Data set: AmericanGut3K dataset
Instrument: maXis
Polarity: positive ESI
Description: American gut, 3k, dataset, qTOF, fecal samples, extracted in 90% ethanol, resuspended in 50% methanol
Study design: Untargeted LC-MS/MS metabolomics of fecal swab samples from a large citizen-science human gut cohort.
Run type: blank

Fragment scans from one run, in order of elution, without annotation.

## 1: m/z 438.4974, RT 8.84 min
strong (>30%): 98.984 438.503
medium (5-30%): 101.918 116.994 117.090 206.092 258.239 281.298 296.267
weak (<5%): 86.062 100.988 140.012 204.175 419.192

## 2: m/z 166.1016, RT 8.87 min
strong (>30%): 124.087
medium (5-30%): 84.043 108.049 148.087
weak (<5%): 125.080 149.080

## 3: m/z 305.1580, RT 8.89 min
strong (>30%): 305.156
medium (5-30%): 109.083 159.969 163.912 212.232 215.089 303.141

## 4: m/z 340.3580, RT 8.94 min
strong (>30%): 340.360
medium (5-30%): 83.089 95.050 96.080 170.151 193.122 198.181 205.192 281.240 321.313 322.318 338.339
weak (<5%): 266.251 267.154

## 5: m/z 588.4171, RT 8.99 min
strong (>30%): 81.027 161.099 175.132 177.134 186.123 199.204 206.089 287.037 309.327 360.256 475.182 512.874 531.262 578.424

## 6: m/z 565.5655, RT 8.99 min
strong (>30%): 117.090 282.280 310.312 565.570
medium (5-30%): 146.115 233.172 265.252 283.260 298.322 299.306 311.315 327.341 563.383 563.431

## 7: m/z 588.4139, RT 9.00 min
strong (>30%): 80.949 87.043 99.081 117.092 175.131 205.954 235.178 302.218 363.916 487.343 531.236 566.409 585.318 586.039

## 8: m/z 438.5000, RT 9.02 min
strong (>30%): 98.984
medium (5-30%): 116.997 123.123 152.002 195.179 268.179 284.805 381.245
weak (<5%): 100.992 227.203 321.204 336.196

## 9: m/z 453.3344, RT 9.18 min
strong (>30%): 187.038 453.331
medium (5-30%): 85.102 93.069 149.101 150.141 166.097 242.138 273.145 284.811 291.815 407.296 408.005 451.507

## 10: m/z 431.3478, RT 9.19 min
strong (>30%): 431.354
medium (5-30%): 81.073 91.983 151.076 167.068 169.031 177.082 209.917 221.111 262.841 292.309 428.296 429.274 429.320

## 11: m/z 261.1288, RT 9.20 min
strong (>30%): 261.131
medium (5-30%): 189.083 259.113
weak (<5%): 207.125

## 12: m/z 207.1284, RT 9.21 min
strong (>30%): 165.114 207.125
medium (5-30%): 124.090 143.090 148.090 150.065 159.162 166.102 166.119
weak (<5%): 83.061 101.070 138.063 149.094 163.094

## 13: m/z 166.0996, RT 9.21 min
strong (>30%): 124.087 166.099
medium (5-30%): 125.071
weak (<5%): 123.076

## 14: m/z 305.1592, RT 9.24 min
strong (>30%): 305.157
medium (5-30%): 91.055 113.057 138.909 171.797 201.165 243.121 261.145 303.141
weak (<5%): 184.895 203.016 213.240

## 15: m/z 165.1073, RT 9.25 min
strong (>30%): 124.087
medium (5-30%): 84.044 124.067 125.068 148.089
weak (<5%): 123.019

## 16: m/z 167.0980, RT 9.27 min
strong (>30%): 124.087 125.088
medium (5-30%): 82.027 84.043 129.065 150.069 167.098
weak (<5%): 98.097 120.079 149.088

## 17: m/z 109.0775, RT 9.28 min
strong (>30%): 109.076
medium (5-30%): 77.591 97.009

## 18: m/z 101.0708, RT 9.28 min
strong (>30%): 101.072
weak (<5%): 84.028

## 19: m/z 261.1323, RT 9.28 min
strong (>30%): 261.128
medium (5-30%): 101.071
weak (<5%): 83.051 90.979 187.087 189.109 242.876 243.959

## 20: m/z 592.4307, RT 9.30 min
strong (>30%): 592.428
medium (5-30%): 101.092 108.086 166.094 215.140 221.134 283.261 310.306 327.332 375.324 589.396 589.551 590.072 590.426

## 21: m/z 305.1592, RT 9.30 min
strong (>30%): 305.156
medium (5-30%): 91.055 212.233 303.077
weak (<5%): 134.094 262.092 303.151

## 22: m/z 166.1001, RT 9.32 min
strong (>30%): 124.087 166.098
medium (5-30%): 84.044 125.079 148.088
weak (<5%): 150.066

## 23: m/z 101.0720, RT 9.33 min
strong (>30%): 101.071
weak (<5%): 84.045

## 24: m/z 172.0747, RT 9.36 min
strong (>30%): 130.060 172.073
medium (5-30%): 130.027 131.066

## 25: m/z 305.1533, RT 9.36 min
strong (>30%): 151.075 162.902 165.010 168.037 196.864 203.094 246.931 303.156

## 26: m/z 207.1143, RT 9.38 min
strong (>30%): 148.086 150.068 165.111
medium (5-30%): 83.067 100.137 107.063 108.053 123.056 124.049 124.930 125.073 125.122 164.085 166.108

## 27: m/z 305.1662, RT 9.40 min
strong (>30%): 91.052 212.238
medium (5-30%): 114.067 147.015 161.080 218.071 245.166 269.114 287.109 303.151

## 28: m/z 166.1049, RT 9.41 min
strong (>30%): 124.087
medium (5-30%): 83.061 84.047 125.074

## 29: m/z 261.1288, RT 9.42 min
strong (>30%): 261.132
medium (5-30%): 90.978 118.069 161.070 201.104 204.094 218.128 219.090 245.155 259.121
weak (<5%): 244.172

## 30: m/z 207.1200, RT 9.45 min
strong (>30%): 124.088 148.089 150.065 165.114
medium (5-30%): 83.062 111.055 125.046 125.068 147.089 149.087 166.097 166.116 179.145

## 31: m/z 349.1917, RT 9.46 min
strong (>30%): 121.035 151.103 207.056 347.167 347.211

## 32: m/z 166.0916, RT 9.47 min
strong (>30%): 124.087
medium (5-30%): 83.061
weak (<5%): 125.091

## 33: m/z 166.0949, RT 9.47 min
strong (>30%): 124.087 166.097
medium (5-30%): 83.062
weak (<5%): 84.044 125.088 126.066 148.090

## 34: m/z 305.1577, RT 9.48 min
strong (>30%): 305.159
medium (5-30%): 91.057 303.142
weak (<5%): 123.121 141.124 212.242 233.133 249.125 303.096

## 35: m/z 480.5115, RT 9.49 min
strong (>30%): 480.517
medium (5-30%): 121.103 148.046 178.972 227.207 256.262 270.805 292.999 311.723 313.929 317.151 345.200 360.229 478.501

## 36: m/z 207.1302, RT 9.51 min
strong (>30%): 124.084 148.090 165.113 166.099
medium (5-30%): 83.059 84.047 139.106 149.063 150.066 164.092 164.118

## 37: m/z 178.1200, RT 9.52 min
strong (>30%): 178.122
medium (5-30%): 96.899 119.049 121.065 135.092 138.087

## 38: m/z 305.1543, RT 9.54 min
strong (>30%): 305.156
medium (5-30%): 80.948 92.060 148.013 155.961 162.902 168.038 170.036 198.095 208.076 235.115 249.184 286.201 303.140

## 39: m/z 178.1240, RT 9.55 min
strong (>30%): 178.125
medium (5-30%): 91.057 119.047 120.080 136.060 137.082 147.090 164.038

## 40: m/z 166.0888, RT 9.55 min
strong (>30%): 124.088
medium (5-30%): 125.077 148.089

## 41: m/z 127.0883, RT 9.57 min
strong (>30%): 84.078 85.038 110.060

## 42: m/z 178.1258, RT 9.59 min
strong (>30%): 178.123
medium (5-30%): 119.048 122.061 136.072 136.090 150.111 163.084

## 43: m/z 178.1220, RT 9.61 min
strong (>30%): 178.124
medium (5-30%): 91.055 97.088 110.086 119.051 135.030 138.102 150.070 161.106

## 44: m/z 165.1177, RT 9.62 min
strong (>30%): 124.087
medium (5-30%): 83.059 95.073 121.075 125.081 147.092 148.087
weak (<5%): 84.046 98.071 148.116

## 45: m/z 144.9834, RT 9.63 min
strong (>30%): 121.966 144.982
medium (5-30%): 90.936 104.046 131.962

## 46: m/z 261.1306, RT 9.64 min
strong (>30%): 261.132
medium (5-30%): 174.064 179.124

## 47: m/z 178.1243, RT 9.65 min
strong (>30%): 178.123
medium (5-30%): 91.057 119.049 136.092 145.077
weak (<5%): 150.064

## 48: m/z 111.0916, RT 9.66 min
strong (>30%): 111.090
medium (5-30%): 76.874

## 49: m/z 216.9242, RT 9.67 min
strong (>30%): 116.045 202.091

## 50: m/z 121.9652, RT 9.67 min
strong (>30%): 79.053 82.065 121.968
medium (5-30%): 80.948 95.062

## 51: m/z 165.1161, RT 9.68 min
strong (>30%): 124.088
medium (5-30%): 83.062 84.046 119.032 122.031 148.097
weak (<5%): 90.124 125.080 137.108

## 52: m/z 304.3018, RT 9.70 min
strong (>30%): 304.302
medium (5-30%): 91.056 155.029 155.962 168.043 168.058 170.029 190.016 240.950 302.297

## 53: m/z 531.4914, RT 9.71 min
strong (>30%): 531.485
medium (5-30%): 107.966 140.978 147.080 191.908 201.140 218.121 226.951 313.111 363.879 475.007 513.222 529.354 529.653

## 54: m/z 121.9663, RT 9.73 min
strong (>30%): 81.046 121.963

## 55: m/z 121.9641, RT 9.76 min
strong (>30%): 121.967
medium (5-30%): 80.051

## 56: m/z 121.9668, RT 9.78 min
strong (>30%): 121.076 121.966 122.096
medium (5-30%): 122.071

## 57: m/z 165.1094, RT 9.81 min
strong (>30%): 124.087 165.113
medium (5-30%): 84.047 125.080 148.085
weak (<5%): 106.072 123.058 123.094 125.033 136.100 149.089

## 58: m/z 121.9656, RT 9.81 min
strong (>30%): 121.966
medium (5-30%): 101.974

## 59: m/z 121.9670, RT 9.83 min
strong (>30%): 121.966
medium (5-30%): 83.059 95.062

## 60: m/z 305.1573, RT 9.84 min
strong (>30%): 305.155
medium (5-30%): 91.054 168.038 213.247 303.139
weak (<5%): 105.013 162.996 170.038 190.021 212.223 233.091 258.005 303.208

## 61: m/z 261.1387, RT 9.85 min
strong (>30%): 90.978 120.080 126.022 162.106 202.145 206.113

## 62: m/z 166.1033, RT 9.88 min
strong (>30%): 124.088
medium (5-30%): 125.069 148.083

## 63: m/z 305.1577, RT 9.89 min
strong (>30%): 305.158
medium (5-30%): 136.109 168.045 177.080 190.019 212.232 303.301
weak (<5%): 88.974 170.032 183.078 201.858 303.142

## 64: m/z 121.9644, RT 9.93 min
strong (>30%): 121.967 122.091
medium (5-30%): 121.081 122.071

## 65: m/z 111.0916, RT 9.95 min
strong (>30%): 111.093
medium (5-30%): 108.520

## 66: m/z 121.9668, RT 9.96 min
strong (>30%): 121.967 122.073
medium (5-30%): 121.051 121.928 122.033

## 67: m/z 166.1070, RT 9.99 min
strong (>30%): 124.087
medium (5-30%): 84.044 125.076

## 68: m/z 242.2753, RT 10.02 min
strong (>30%): 85.104 162.108 184.210 199.096 199.226

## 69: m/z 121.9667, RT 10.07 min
strong (>30%): 103.055 121.964
medium (5-30%): 104.976

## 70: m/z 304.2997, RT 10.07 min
strong (>30%): 151.013 168.038 190.021 304.303
medium (5-30%): 91.057 104.014 113.051 139.079 170.031 191.021 203.091 212.234 245.097 302.298

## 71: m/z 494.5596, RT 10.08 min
strong (>30%): 152.092 158.966 175.149 242.283 379.784 396.652 421.202 438.256 439.138 450.989 475.276 491.497 492.510 492.545

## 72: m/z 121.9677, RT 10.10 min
strong (>30%): 121.966
medium (5-30%): 82.052 105.071

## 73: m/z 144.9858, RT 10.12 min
strong (>30%): 121.967
medium (5-30%): 131.962 144.982

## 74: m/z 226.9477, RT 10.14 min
strong (>30%): 90.978
medium (5-30%): 91.981 158.964 164.926 167.145 184.030 184.205 185.213
weak (<5%): 90.957 97.102

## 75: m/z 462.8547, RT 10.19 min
strong (>30%): 226.949
medium (5-30%): 90.977 140.088 143.012 161.015 191.015 233.078 279.004 326.239 393.201 397.231 461.042 461.175 461.276

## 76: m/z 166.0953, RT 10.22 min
strong (>30%): 124.088 166.098
medium (5-30%): 82.066 83.062 125.076
weak (<5%): 123.088 136.046 139.076

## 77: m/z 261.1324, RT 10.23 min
strong (>30%): 261.131
medium (5-30%): 216.042
weak (<5%): 90.978 144.982 163.099 170.086 172.047 203.069 243.138

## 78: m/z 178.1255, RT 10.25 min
strong (>30%): 178.124
medium (5-30%): 91.055 119.047 134.099 137.112 138.059

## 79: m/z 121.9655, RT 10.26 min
strong (>30%): 121.967
medium (5-30%): 83.058

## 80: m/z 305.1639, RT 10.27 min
strong (>30%): 91.054 151.005 163.002 168.040 170.030 212.238
medium (5-30%): 87.977 140.036 190.014 202.088 243.109 258.007 303.102 303.144

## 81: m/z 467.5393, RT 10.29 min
strong (>30%): 467.544
medium (5-30%): 90.977 147.025 151.012 152.098 228.992 230.994 242.281 351.128 410.214 423.284 429.994 451.337 465.368

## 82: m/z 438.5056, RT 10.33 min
strong (>30%): 438.508
medium (5-30%): 90.976 121.101 142.102 147.013 177.162 233.031 245.194 254.093 291.982 323.917 369.000 372.975 379.176

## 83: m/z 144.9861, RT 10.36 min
strong (>30%): 121.967 144.984
medium (5-30%): 131.962

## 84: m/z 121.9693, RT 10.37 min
strong (>30%): 121.967
medium (5-30%): 95.060

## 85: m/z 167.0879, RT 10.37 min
strong (>30%): 124.087
medium (5-30%): 125.087 126.073

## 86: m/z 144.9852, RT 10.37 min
strong (>30%): 121.967 144.982
medium (5-30%): 131.962

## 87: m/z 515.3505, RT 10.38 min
strong (>30%): 515.354
medium (5-30%): 90.977 111.901 140.968 174.971 175.961 199.872 368.956 401.249 457.441 459.154 471.219 497.189 513.385

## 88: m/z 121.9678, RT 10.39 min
strong (>30%): 121.965
medium (5-30%): 82.066

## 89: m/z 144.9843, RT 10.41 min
strong (>30%): 121.967
medium (5-30%): 131.963 144.983

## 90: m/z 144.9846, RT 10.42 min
strong (>30%): 121.966 144.982
medium (5-30%): 131.962

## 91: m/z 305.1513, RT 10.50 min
strong (>30%): 305.155
medium (5-30%): 87.982 168.039 170.029 190.021 212.239 213.236 258.009
weak (<5%): 91.052 106.010 155.962 243.180 303.085 303.126

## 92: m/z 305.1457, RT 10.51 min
strong (>30%): 91.055 155.965 168.036 190.023 212.237 303.164
medium (5-30%): 87.977 113.060 158.967 191.018 216.002 226.952 258.010 303.139

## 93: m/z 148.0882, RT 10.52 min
strong (>30%): 123.965
medium (5-30%): 121.076 133.964 148.089
weak (<5%): 124.965
